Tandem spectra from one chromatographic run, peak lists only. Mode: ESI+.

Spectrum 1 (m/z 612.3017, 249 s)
	pic 237.122 intensité 100
	pic 110.071 intensité 43
	pic 235.118 intensité 25
	pic 136.075 intensité 25
	pic 120.080 intensité 20
	pic 265.117 intensité 14
	pic 129.102 intensité 13
	pic 147.113 intensité 9
	pic 238.124 intensité 9
	pic 400.157 intensité 8
	pic 589.325 intensité 8
	pic 266.122 intensité 8
	pic 285.131 intensité 8
	pic 130.086 intensité 8
	pic 382.184 intensité 8
	pic 166.059 intensité 7
	pic 582.262 intensité 7
	pic 207.124 intensité 7
	pic 192.101 intensité 7
	pic 193.097 intensité 7
	pic 162.098 intensité 6
	pic 135.068 intensité 6
	pic 383.187 intensité 6
	pic 219.110 intensité 6
	pic 257.141 intensité 6
	pic 357.210 intensité 6
	pic 246.182 intensité 5
	pic 137.078 intensité 5

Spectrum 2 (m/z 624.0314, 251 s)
	pic 622.029 intensité 100
	pic 540.005 intensité 11
	pic 477.989 intensité 5
	pic 558.016 intensité 4
	pic 475.993 intensité 3
	pic 393.970 intensité 3
	pic 455.986 intensité 3
	pic 624.031 intensité 2
	pic 413.975 intensité 2
	pic 415.972 intensité 2
	pic 331.952 intensité 2
	pic 541.006 intensité 2

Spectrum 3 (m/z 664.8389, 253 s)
	pic 622.028 intensité 100
	pic 129.102 intensité 45
	pic 186.124 intensité 27
	pic 240.135 intensité 21
	pic 623.028 intensité 20
	pic 341.143 intensité 16
	pic 169.096 intensité 16
	pic 185.051 intensité 14
	pic 136.074 intensité 14
	pic 602.016 intensité 13
	pic 102.056 intensité 13
	pic 540.002 intensité 13
	pic 201.125 intensité 13
	pic 169.136 intensité 13
	pic 494.264 intensité 12
	pic 141.099 intensité 12
	pic 173.128 intensité 12
	pic 244.093 intensité 12
	pic 226.116 intensité 11
	pic 258.107 intensité 11
	pic 191.085 intensité 11
	pic 558.018 intensité 11
	pic 195.117 intensité 10
	pic 197.130 intensité 10
	pic 458.184 intensité 10
	pic 183.146 intensité 10
	pic 110.069 intensité 10
	pic 120.078 intensité 10

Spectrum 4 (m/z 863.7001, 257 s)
	pic 173.129 intensité 100
	pic 272.158 intensité 66
	pic 201.124 intensité 64
	pic 183.147 intensité 52
	pic 199.107 intensité 36
	pic 129.102 intensité 30
	pic 243.104 intensité 29
	pic 373.205 intensité 29
	pic 325.185 intensité 26
	pic 781.733 intensité 25
	pic 211.142 intensité 23
	pic 258.108 intensité 23
	pic 453.240 intensité 22
	pic 472.164 intensité 22
	pic 342.174 intensité 22
	pic 212.101 intensité 21
	pic 276.118 intensité 19
	pic 173.090 intensité 18
	pic 174.133 intensité 18
	pic 311.175 intensité 17
	pic 202.126 intensité 17
	pic 274.137 intensité 17
	pic 355.196 intensité 16
	pic 326.175 intensité 16
	pic 454.246 intensité 16
	pic 342.206 intensité 15
	pic 552.308 intensité 15
	pic 240.101 intensité 15

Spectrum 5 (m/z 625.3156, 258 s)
	pic 622.028 intensité 100
	pic 623.030 intensité 34
	pic 540.005 intensité 15
	pic 477.988 intensité 7
	pic 558.014 intensité 6
	pic 475.992 intensité 5
	pic 541.008 intensité 5
	pic 393.970 intensité 4
	pic 455.986 intensité 4
	pic 413.976 intensité 3
	pic 331.953 intensité 2
	pic 415.971 intensité 2
	pic 353.955 intensité 2
	pic 269.936 intensité 2
	pic 457.982 intensité 2
	pic 559.017 intensité 2
	pic 289.943 intensité 2
	pic 478.990 intensité 2
	pic 351.960 intensité 2
	pic 291.939 intensité 1
	pic 391.977 intensité 1
	pic 267.941 intensité 1
	pic 290.926 intensité 1
	pic 287.946 intensité 1
	pic 476.993 intensité 1
	pic 168.001 intensité 1
	pic 395.965 intensité 1
	pic 542.008 intensité 1

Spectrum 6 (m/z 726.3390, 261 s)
	pic 200.140 intensité 100
	pic 129.102 intensité 70
	pic 183.150 intensité 61
	pic 110.072 intensité 58
	pic 228.134 intensité 46
	pic 579.294 intensité 46
	pic 579.623 intensité 45
	pic 226.119 intensité 38
	pic 211.145 intensité 37
	pic 136.075 intensité 37
	pic 227.101 intensité 34
	pic 102.054 intensité 34
	pic 187.070 intensité 34
	pic 326.171 intensité 34
	pic 217.076 intensité 33
	pic 240.133 intensité 32
	pic 126.055 intensité 28
	pic 175.116 intensité 28
	pic 482.893 intensité 27
	pic 290.147 intensité 27
	pic 726.349 intensité 26
	pic 173.127 intensité 26
	pic 524.246 intensité 26
	pic 325.186 intensité 25
	pic 186.126 intensité 25
	pic 646.320 intensité 25
	pic 213.082 intensité 24
	pic 331.164 intensité 24

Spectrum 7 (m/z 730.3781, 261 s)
	pic 129.101 intensité 100
	pic 169.132 intensité 42
	pic 213.087 intensité 31
	pic 120.080 intensité 31
	pic 110.072 intensité 30
	pic 240.133 intensité 30
	pic 136.077 intensité 29
	pic 143.081 intensité 27
	pic 286.132 intensité 27
	pic 199.107 intensité 26
	pic 672.387 intensité 26
	pic 228.138 intensité 25
	pic 187.109 intensité 24
	pic 235.116 intensité 24
	pic 141.065 intensité 23
	pic 326.173 intensité 23
	pic 147.074 intensité 23
	pic 446.205 intensité 22
	pic 102.053 intensité 22
	pic 299.172 intensité 22
	pic 257.149 intensité 22
	pic 258.149 intensité 21
	pic 169.097 intensité 21
	pic 498.261 intensité 21
	pic 159.091 intensité 20
	pic 646.782 intensité 19
	pic 724.378 intensité 19
	pic 344.180 intensité 19

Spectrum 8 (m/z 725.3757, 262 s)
	pic 200.138 intensité 100
	pic 129.102 intensité 56
	pic 175.119 intensité 55
	pic 325.183 intensité 47
	pic 110.072 intensité 34
	pic 211.141 intensité 27
	pic 579.289 intensité 27
	pic 228.133 intensité 27
	pic 183.148 intensité 26
	pic 168.120 intensité 24
	pic 183.113 intensité 21
	pic 120.082 intensité 20
	pic 176.119 intensité 20
	pic 155.080 intensité 19
	pic 136.077 intensité 19
	pic 674.337 intensité 17
	pic 173.128 intensité 16
	pic 273.116 intensité 16
	pic 244.100 intensité 16
	pic 579.639 intensité 15
	pic 723.351 intensité 15
	pic 575.272 intensité 14
	pic 195.115 intensité 14
	pic 207.115 intensité 14
	pic 215.145 intensité 14
	pic 514.920 intensité 14
	pic 244.126 intensité 14
	pic 722.862 intensité 14

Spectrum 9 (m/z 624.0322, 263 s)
	pic 622.029 intensité 100
	pic 540.005 intensité 13
	pic 477.988 intensité 5
	pic 558.014 intensité 5
	pic 393.970 intensité 3
	pic 475.993 intensité 3
	pic 455.985 intensité 3
	pic 624.031 intensité 2
	pic 415.971 intensité 2
	pic 413.976 intensité 2
	pic 351.958 intensité 2
	pic 331.954 intensité 2
	pic 541.008 intensité 2
	pic 289.942 intensité 1
	pic 457.983 intensité 1

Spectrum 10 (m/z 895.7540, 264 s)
	pic 129.104 intensité 100
	pic 201.128 intensité 38
	pic 186.074 intensité 25
	pic 242.181 intensité 25
	pic 568.271 intensité 25
	pic 264.125 intensité 24
	pic 880.154 intensité 24
	pic 120.081 intensité 24
	pic 428.728 intensité 23
	pic 794.350 intensité 23
	pic 212.141 intensité 23
	pic 325.190 intensité 22
	pic 129.065 intensité 22
	pic 181.096 intensité 21
	pic 241.078 intensité 21
	pic 417.162 intensité 21
	pic 173.134 intensité 20
	pic 155.080 intensité 20
	pic 313.137 intensité 20
	pic 141.066 intensité 20
	pic 168.071 intensité 20
	pic 572.337 intensité 20
	pic 195.116 intensité 19
	pic 334.158 intensité 19
	pic 229.126 intensité 19
	pic 558.239 intensité 19
	pic 646.580 intensité 19
	pic 893.931 intensité 19

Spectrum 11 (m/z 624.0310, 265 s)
	pic 622.029 intensité 100
	pic 540.005 intensité 12
	pic 477.988 intensité 5
	pic 558.014 intensité 4
	pic 393.969 intensité 3
	pic 475.993 intensité 3
	pic 455.986 intensité 3
	pic 413.976 intensité 2
	pic 624.031 intensité 2
	pic 415.971 intensité 2
	pic 331.952 intensité 2
	pic 541.007 intensité 2
	pic 351.959 intensité 1

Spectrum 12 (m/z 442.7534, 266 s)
	pic 201.123 intensité 100
	pic 213.087 intensité 78
	pic 129.102 intensité 64
	pic 229.118 intensité 48
	pic 143.082 intensité 48
	pic 173.127 intensité 42
	pic 185.092 intensité 42
	pic 382.246 intensité 41
	pic 441.194 intensité 39
	pic 226.155 intensité 37
	pic 191.085 intensité 37
	pic 183.110 intensité 34
	pic 127.087 intensité 32
	pic 155.081 intensité 32
	pic 202.128 intensité 30
	pic 147.110 intensité 30
	pic 265.165 intensité 27
	pic 141.104 intensité 25
	pic 344.134 intensité 25
	pic 104.052 intensité 24
	pic 155.119 intensité 24
	pic 130.088 intensité 22
	pic 343.155 intensité 22
	pic 169.099 intensité 21
	pic 120.078 intensité 20
	pic 139.086 intensité 19
	pic 110.074 intensité 18
	pic 246.186 intensité 18

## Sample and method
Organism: Homo sapiens
Instrument: maXis
Study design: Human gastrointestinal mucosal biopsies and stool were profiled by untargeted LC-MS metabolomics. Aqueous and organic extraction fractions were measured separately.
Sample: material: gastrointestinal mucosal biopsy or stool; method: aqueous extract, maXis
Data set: Human dataset
Accession: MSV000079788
